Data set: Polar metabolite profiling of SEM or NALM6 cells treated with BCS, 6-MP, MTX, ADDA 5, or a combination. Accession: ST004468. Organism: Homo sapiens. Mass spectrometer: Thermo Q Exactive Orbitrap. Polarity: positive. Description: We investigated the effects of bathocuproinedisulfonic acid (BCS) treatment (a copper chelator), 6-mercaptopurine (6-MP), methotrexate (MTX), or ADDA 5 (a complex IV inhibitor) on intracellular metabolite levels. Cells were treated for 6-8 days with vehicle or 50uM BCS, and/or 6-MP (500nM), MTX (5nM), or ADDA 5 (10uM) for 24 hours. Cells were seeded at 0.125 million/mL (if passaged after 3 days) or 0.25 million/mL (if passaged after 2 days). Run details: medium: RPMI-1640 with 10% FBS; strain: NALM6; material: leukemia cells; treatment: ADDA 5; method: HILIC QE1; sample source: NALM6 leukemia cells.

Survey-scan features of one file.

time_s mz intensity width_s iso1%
780 75.055 2.5e5 28 -
780 124.049 9.1e4 18 -
780 124.104 3.9e4 25 -
780 89.034 3.3e4 74 -
780 168.069 3.2e4 36 -
780 88.021 3.0e4 41 -
780 199.015 2.9e4 26 -
782 171.993 5.7e4 11 -
783 471.269 3.1e4 51 -
795 124.082 5.7e5 8 -
795 139.123 5.6e5 16 -
795 124.083 5.2e5 8 -
795 124.049 1.2e5 15 -
795 119.085 1.1e5 13 -
795 124.079 1.0e5 10 -
795 128.953 9.1e4 10 -
797 125.084 4.5e5 16 -
797 79.021 1.1e5 12 -
797 124.124 7.9e4 5 -
797 144.927 5.7e4 16 -
800 302.244 3.1e4 26 -
803 74.096 5.7e5 7 -
808 137.103 4.0e5 8 -
810 367.134 3.2e5 15 21
810 246.181 9.2e4 25 -
810 302.247 3.1e4 11 -
811 665.127 5.9e5 12 26
811 360.032 5.5e5 13 12
811 139.123 5.4e5 18 -
811 125.084 4.8e5 23 -
811 366.040 3.2e5 16 14
811 194.044 2.8e5 10 9
811 276.071 2.6e5 12 13
811 212.055 2.1e5 12 -
811 286.055 1.9e5 12 11
811 258.060 1.5e5 12 -
811 119.085 1.0e5 18 -
811 388.022 7.8e4 18 -
811 687.109 7.6e4 12 -
811 385.072 5.6e4 13 -
811 240.050 5.1e4 12 -
811 382.014 5.1e4 16 -
811 320.061 4.6e4 16 -
811 338.071 4.4e4 16 -
811 176.034 4.3e4 7 -
811 354.066 4.3e4 12 -
811 401.050 3.9e4 8 -
811 314.047 3.7e4 5 -
811 292.066 3.0e4 8 -
813 476.196 3.7e4 13 -
813 124.102 2.9e4 38 -
815 380.129 3.2e4 13 -
816 130.086 1.3e5 26 -
816 407.054 3.4e4 16 -
816 136.100 3.3e4 15 -
816 500.969 3.3e4 21 -
816 118.122 3.2e4 76 -
820 147.112 4.7e5 18 6
820 154.123 8.1e4 16 -
820 363.055 3.8e4 21 -
820 779.425 3.2e4 16 -
820 205.060 2.9e4 41 -
821 119.085 1.3e5 8 -
821 714.557 5.8e4 12 -
826 81.045 1.1e5 71 -
828 124.082 3.6e5 26 -
828 85.076 1.2e5 28 -
828 126.093 1.0e5 31 -
828 147.076 9.3e4 13 -
828 124.124 9.0e4 10 -
828 111.066 8.0e4 16 -
828 113.963 4.9e4 21 -
828 199.091 4.1e4 31 -
828 485.219 3.4e4 94 -
828 166.086 3.2e4 33 -
828 120.055 3.2e4 25 -
828 118.082 3.0e4 26 -
828 140.045 3.0e4 13 -
828 186.148 2.9e4 23 -
829 85.039 5.0e5 10 -
829 124.080 2.3e5 7 -
829 734.981 1.1e5 10 42
829 366.066 1.0e5 11 -
829 124.078 8.6e4 23 -
829 557.993 8.4e4 10 -
829 91.050 7.7e4 13 -
829 123.080 6.5e4 20 -
829 371.021 6.0e4 10 -
829 312.125 5.6e4 28 -
829 211.169 5.0e4 34 -
829 507.259 4.5e4 23 -
829 157.080 4.4e4 7 -
829 119.081 4.2e4 11 -
829 349.039 4.0e4 7 -
829 143.081 3.9e4 15 -
829 87.055 3.9e4 21 -
829 456.230 3.8e4 25 -
829 376.005 3.7e4 20 -
829 108.044 3.7e4 21 -
829 374.362 3.6e4 11 -
829 329.061 3.2e4 25 -
829 206.044 3.1e4 28 -
829 179.027 3.0e4 13 -
829 162.066 2.9e4 20 -
831 89.107 9.7e4 13 -
831 95.060 5.0e4 21 -
831 156.102 3.3e4 41 -
831 153.090 3.3e4 16 -
833 176.139 2.2e5 8 -
833 72.081 1.5e5 8 -
833 115.123 1.0e5 11 -
833 286.248 6.9e4 10 -
833 193.143 4.3e4 20 -
833 98.096 4.2e4 21 -
833 140.107 3.5e4 33 -
834 88.112 1.1e5 13 -
834 127.086 3.0e4 23 -
836 125.084 5.8e5 11 -
836 124.082 4.3e5 16 -
836 178.108 1.5e5 31 -
836 124.123 1.2e5 18 -
836 175.109 9.9e4 23 -
836 182.009 3.3e4 15 -
838 558.986 1.1e5 18 -
838 122.071 4.1e4 25 -
838 163.075 3.1e4 28 -
839 709.790 5.7e4 26 -
839 140.070 3.2e4 23 -
841 124.096 8.0e4 23 -
841 202.108 5.9e4 39 -
843 125.084 6.4e5 7 -
843 114.066 4.6e5 13 -
843 72.068 4.0e5 13 -
843 153.077 3.0e5 18 -
843 111.066 1.7e5 11 -
843 112.050 1.5e5 39 -
843 149.082 1.2e5 16 -
843 126.066 1.1e5 18 -
843 141.089 5.9e4 10 -
843 142.086 4.2e4 44 -
843 224.055 3.2e4 15 -
843 199.169 3.1e4 33 -
844 124.090 3.9e5 15 -
844 195.135 6.8e4 52 -
844 185.118 6.6e4 13 -
846 175.132 5.0e4 20 -
846 376.005 4.5e4 41 -
846 191.113 4.1e4 8 -
846 178.061 4.0e4 31 -
846 176.081 3.9e4 87 -
846 165.072 3.7e4 61 -
846 216.195 3.7e4 13 -
846 168.011 3.6e4 16 -
846 177.119 3.3e4 18 -
846 174.087 3.2e4 20 -
849 158.092 4.9e5 18 -
849 130.097 1.8e5 8 -
849 138.105 1.7e5 13 -
849 118.079 1.7e5 10 -
849 167.103 1.5e5 13 -
849 219.082 1.3e5 20 -
849 328.109 1.3e5 20 -
849 175.129 1.1e5 10 -
849 409.072 7.2e4 8 -
849 193.158 7.0e4 16 -
849 124.021 6.8e4 16 -
849 122.084 6.2e4 16 -
849 110.071 5.3e4 33 -
849 175.056 4.8e4 20 -
849 416.001 4.7e4 23 -
849 194.084 4.4e4 16 -
849 471.269 4.2e4 20 -
849 192.076 4.2e4 36 -
849 118.050 4.1e4 26 -
849 254.120 3.9e4 8 -
849 680.478 3.8e4 18 -
849 254.084 3.8e4 18 -
849 113.034 3.7e4 34 -
849 419.112 3.6e4 15 -
849 272.185 3.5e4 11 -
849 215.223 3.4e4 13 -
849 168.029 3.4e4 38 -
849 150.066 3.4e4 13 -
849 149.059 3.1e4 13 -
849 119.082 2.9e4 11 -
851 184.124 5.8e5 15 -
851 176.116 4.6e5 16 -
851 197.100 3.0e5 18 -
851 158.165 2.7e5 11 -
851 188.175 2.7e5 30 13
851 116.070 2.6e5 26 -
851 128.034 2.1e5 31 -
851 444.379 2.0e5 8 -
851 184.130 1.9e5 13 -
851 120.065 1.6e5 10 -
851 207.109 1.6e5 20 -
851 157.170 1.4e5 15 -
851 254.107 1.3e5 18 -
851 232.081 1.2e5 10 -
851 337.030 1.1e5 15 -
